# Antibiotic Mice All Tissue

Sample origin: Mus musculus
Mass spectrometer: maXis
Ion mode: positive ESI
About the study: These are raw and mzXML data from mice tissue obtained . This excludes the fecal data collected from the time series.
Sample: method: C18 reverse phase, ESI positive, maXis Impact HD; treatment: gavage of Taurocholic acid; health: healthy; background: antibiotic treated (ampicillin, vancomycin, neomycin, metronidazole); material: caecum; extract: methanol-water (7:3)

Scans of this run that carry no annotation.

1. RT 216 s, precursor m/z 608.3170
(84.046, 13.8%)  (101.072, 62.6%)  (120.080, 26.8%)  (183.149, 16.5%)  (211.145, 12.7%)  (215.140, 10.6%)  (231.112, 89.5%)  (232.116, 15.7%)  (244.165, 63.4%)  (249.123, 97.9%)  (250.125, 14.3%)  (259.107, 82.0%)  (260.109, 14.2%)  (276.134, 42.8%)  (277.120, 34.8%)  (294.146, 10.1%)  (355.195, 21.3%)  (359.171, 11.6%)  (373.205, 21.7%)  (387.165, 100.0%)  (388.170, 23.4%)  (405.175, 48.7%)  (406.179, 20.7%)  (406.231, 33.8%)  (406.734, 15.4%)  (421.241, 11.2%)  (439.260, 11.6%)  (461.252, 22.4%)  (461.759, 15.6%)  (484.219, 18.4%)  (502.252, 61.6%)  (503.254, 21.5%)  (568.293, 33.1%)  (569.304, 13.8%)  (601.318, 35.7%)  (608.322, 13.8%)

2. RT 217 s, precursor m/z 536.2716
(86.098, 21.8%)  (101.073, 30.2%)  (104.055, 20.4%)  (110.072, 20.5%)  (115.091, 13.5%)  (120.084, 93.2%)  (129.101, 15.1%)  (136.076, 100.0%)  (143.121, 14.7%)  (147.113, 17.9%)  (155.083, 20.7%)  (157.097, 58.1%)  (159.093, 20.1%)  (171.111, 12.8%)  (175.121, 13.1%)  (183.110, 13.4%)  (183.148, 12.7%)  (185.091, 49.5%)  (185.130, 20.3%)  (199.180, 28.3%)  (205.115, 18.9%)  (213.085, 18.5%)  (213.123, 18.4%)  (217.118, 69.8%)  (218.133, 13.0%)  (235.108, 35.6%)  (242.102, 14.8%)  (242.150, 17.2%)  (314.151, 13.4%)  (332.163, 32.5%)  (347.208, 15.8%)  (419.189, 22.7%)  (449.242, 13.8%)  (494.252, 17.3%)  (495.192, 17.5%)  (536.274, 32.1%)

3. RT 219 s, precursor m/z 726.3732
(86.095, 7.2%)  (120.082, 18.9%)  (147.114, 19.9%)  (160.043, 5.0%)  (171.113, 4.7%)  (173.128, 5.0%)  (185.163, 100.0%)  (186.166, 8.5%)  (190.050, 6.0%)  (203.100, 6.9%)  (207.069, 7.7%)  (208.059, 8.2%)  (213.159, 92.6%)  (214.162, 15.9%)  (215.138, 16.2%)  (229.154, 16.4%)  (233.171, 5.2%)  (244.168, 7.7%)  (260.193, 18.7%)  (261.156, 5.2%)  (261.203, 7.1%)  (263.096, 6.4%)  (302.105, 5.9%)  (350.197, 5.0%)  (352.104, 6.7%)  (357.247, 7.5%)  (360.230, 4.9%)  (378.127, 5.2%)  (446.290, 8.2%)  (475.259, 4.8%)  (540.300, 8.3%)  (620.287, 8.4%)  (620.792, 7.1%)  (677.336, 6.1%)  (724.415, 5.5%)  (726.378, 21.7%)

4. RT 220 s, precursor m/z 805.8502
(116.073, 11.0%)  (136.075, 9.2%)  (159.094, 23.6%)  (174.055, 10.7%)  (187.138, 11.3%)  (201.095, 10.4%)  (207.069, 12.6%)  (209.083, 11.0%)  (215.139, 9.4%)  (228.134, 9.4%)  (229.149, 15.0%)  (234.144, 31.8%)  (239.142, 12.6%)  (244.107, 29.0%)  (263.137, 13.5%)  (300.158, 12.8%)  (363.129, 14.2%)  (407.165, 14.1%)  (420.228, 11.9%)  (464.225, 9.4%)  (464.742, 9.4%)  (468.215, 11.3%)  (473.223, 9.5%)  (544.322, 9.6%)  (548.284, 11.5%)  (562.254, 19.9%)  (575.286, 9.3%)  (672.326, 16.1%)  (680.268, 14.8%)  (785.402, 10.2%)  (794.324, 9.3%)  (802.328, 14.8%)  (802.432, 22.4%)  (803.347, 13.6%)  (803.419, 24.0%)  (805.854, 100.0%)

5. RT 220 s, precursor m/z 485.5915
(86.097, 33.8%)  (104.053, 50.7%)  (110.071, 23.6%)  (120.082, 62.8%)  (129.102, 53.6%)  (130.085, 29.7%)  (136.076, 31.9%)  (147.114, 35.1%)  (157.097, 16.5%)  (158.098, 54.3%)  (159.095, 38.1%)  (160.096, 18.9%)  (171.112, 26.2%)  (173.129, 19.6%)  (175.116, 17.7%)  (177.055, 37.0%)  (183.151, 59.8%)  (191.117, 20.5%)  (197.127, 26.3%)  (199.181, 23.9%)  (201.123, 26.2%)  (203.120, 100.0%)  (204.124, 21.1%)  (211.145, 30.7%)  (215.139, 47.3%)  (229.155, 75.8%)  (234.115, 36.0%)  (260.199, 25.3%)  (263.139, 28.5%)  (270.188, 22.0%)  (297.159, 22.0%)  (322.214, 23.1%)  (349.206, 18.7%)  (357.251, 37.2%)  (467.213, 17.5%)  (481.287, 30.2%)

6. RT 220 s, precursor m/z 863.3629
(147.111, 15.8%)  (186.082, 7.6%)  (187.108, 8.6%)  (207.068, 7.9%)  (213.130, 9.2%)  (229.153, 7.8%)  (234.146, 63.0%)  (235.149, 16.5%)  (242.075, 18.8%)  (268.073, 7.4%)  (274.119, 32.6%)  (275.117, 9.6%)  (302.114, 56.3%)  (359.136, 81.7%)  (360.141, 12.7%)  (361.139, 7.5%)  (420.227, 33.7%)  (421.226, 11.1%)  (429.265, 7.3%)  (494.194, 32.4%)  (495.213, 12.9%)  (522.195, 32.8%)  (548.252, 8.3%)  (549.293, 7.7%)  (579.216, 8.2%)  (613.312, 7.2%)  (666.257, 12.1%)  (712.816, 9.5%)  (731.377, 8.0%)  (817.390, 22.2%)  (818.396, 9.9%)  (855.373, 7.3%)  (860.449, 8.8%)  (861.387, 11.0%)  (861.434, 11.4%)  (863.366, 100.0%)

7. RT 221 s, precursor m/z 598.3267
(102.057, 17.3%)  (110.072, 15.0%)  (116.073, 20.6%)  (120.081, 49.4%)  (129.104, 17.9%)  (136.075, 100.0%)  (147.070, 14.7%)  (147.111, 18.9%)  (159.078, 19.1%)  (175.117, 18.2%)  (185.126, 16.4%)  (185.161, 17.7%)  (187.106, 15.5%)  (187.143, 41.7%)  (200.103, 14.8%)  (201.123, 34.2%)  (204.101, 18.3%)  (213.160, 34.3%)  (214.158, 17.7%)  (215.138, 42.7%)  (219.148, 14.4%)  (229.152, 45.1%)  (235.110, 17.0%)  (242.147, 16.7%)  (243.137, 24.7%)  (249.162, 23.9%)  (263.138, 18.6%)  (275.133, 15.1%)  (277.154, 29.8%)  (345.220, 21.2%)  (371.192, 16.5%)  (374.169, 20.1%)  (474.261, 41.6%)  (517.262, 19.9%)  (546.265, 55.3%)  (582.284, 20.9%)

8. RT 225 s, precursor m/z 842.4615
(86.098, 9.7%)  (120.080, 11.1%)  (187.101, 10.0%)  (190.051, 9.7%)  (201.123, 11.7%)  (207.067, 14.8%)  (213.122, 8.8%)  (215.141, 12.6%)  (229.156, 100.0%)  (230.152, 13.3%)  (242.147, 9.3%)  (244.130, 16.8%)  (244.170, 8.8%)  (249.155, 9.3%)  (263.143, 16.8%)  (270.149, 10.3%)  (315.169, 14.1%)  (339.165, 10.1%)  (346.143, 8.6%)  (386.208, 11.0%)  (402.159, 11.3%)  (412.183, 9.8%)  (455.218, 14.5%)  (483.210, 12.0%)  (495.190, 9.6%)  (501.227, 21.4%)  (515.255, 9.3%)  (516.256, 10.7%)  (516.294, 9.6%)  (517.262, 8.5%)  (586.325, 14.8%)  (596.308, 18.0%)  (614.312, 51.8%)  (615.307, 23.1%)  (840.392, 9.1%)  (842.462, 12.8%)

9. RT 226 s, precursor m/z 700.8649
(183.152, 5.7%)  (211.144, 4.6%)  (229.154, 100.0%)  (230.154, 5.6%)  (249.158, 8.5%)  (261.126, 12.9%)  (277.150, 7.9%)  (316.185, 12.3%)  (327.208, 5.2%)  (374.203, 5.4%)  (376.184, 10.5%)  (377.184, 4.1%)

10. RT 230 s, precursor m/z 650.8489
(102.056, 8.4%)  (187.107, 9.0%)  (201.123, 11.5%)  (202.083, 9.0%)  (203.101, 8.7%)  (214.121, 7.9%)  (215.141, 10.6%)  (229.154, 12.1%)  (230.078, 27.0%)  (231.084, 7.5%)  (232.142, 11.8%)  (242.152, 11.4%)  (243.140, 8.5%)  (247.128, 23.8%)  (261.158, 10.2%)  (263.137, 43.2%)  (270.179, 8.8%)  (329.148, 10.6%)  (342.202, 8.7%)  (345.227, 20.4%)  (346.229, 9.4%)  (359.119, 15.7%)  (360.214, 38.3%)  (361.221, 9.1%)  (370.193, 7.3%)  (388.208, 42.0%)  (389.212, 10.0%)  (400.218, 8.1%)  (428.217, 7.8%)  (458.316, 11.7%)  (488.165, 11.7%)  (535.277, 26.0%)  (536.276, 9.1%)  (586.399, 7.5%)  (643.336, 14.6%)  (650.850, 100.0%)

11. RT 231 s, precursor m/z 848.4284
(126.058, 5.5%)  (190.050, 5.3%)  (199.153, 5.0%)  (204.089, 6.1%)  (207.062, 4.9%)  (215.100, 10.4%)  (215.140, 7.3%)  (228.063, 56.9%)  (229.063, 13.1%)  (229.115, 5.5%)  (229.157, 6.4%)  (263.135, 5.0%)  (300.188, 6.0%)  (328.188, 6.3%)  (372.190, 5.9%)  (382.242, 6.6%)  (391.167, 5.5%)  (400.195, 4.8%)  (401.182, 4.3%)  (429.204, 27.2%)  (430.217, 4.6%)  (443.214, 63.8%)  (444.216, 15.5%)  (477.276, 5.5%)  (487.252, 7.1%)  (514.291, 22.4%)  (515.275, 6.5%)  (542.284, 100.0%)  (543.288, 42.4%)  (729.371, 5.7%)  (844.480, 13.6%)  (845.406, 5.3%)  (845.474, 36.1%)  (846.295, 5.9%)  (846.471, 16.0%)  (848.423, 26.5%)

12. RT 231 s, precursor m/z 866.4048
(120.082, 8.2%)  (146.062, 3.5%)  (147.077, 3.4%)  (147.113, 5.6%)  (187.115, 4.7%)  (207.065, 5.7%)  (215.140, 7.0%)  (226.115, 5.5%)  (229.118, 3.3%)  (229.153, 4.0%)  (244.127, 4.3%)  (261.121, 6.9%)  (263.104, 6.5%)  (263.136, 3.4%)  (288.131, 5.6%)  (302.110, 3.5%)  (317.160, 4.0%)  (333.193, 19.5%)  (334.192, 4.0%)  (343.198, 5.3%)  (376.148, 5.3%)  (403.159, 3.9%)  (429.225, 4.2%)  (433.171, 12.1%)  (434.177, 4.0%)  (434.238, 7.4%)  (472.197, 3.4%)  (473.268, 3.5%)  (491.265, 11.0%)  (506.231, 5.4%)  (516.203, 8.2%)  (534.222, 14.4%)  (557.302, 3.7%)  (656.359, 3.9%)  (864.473, 4.5%)  (866.411, 100.0%)
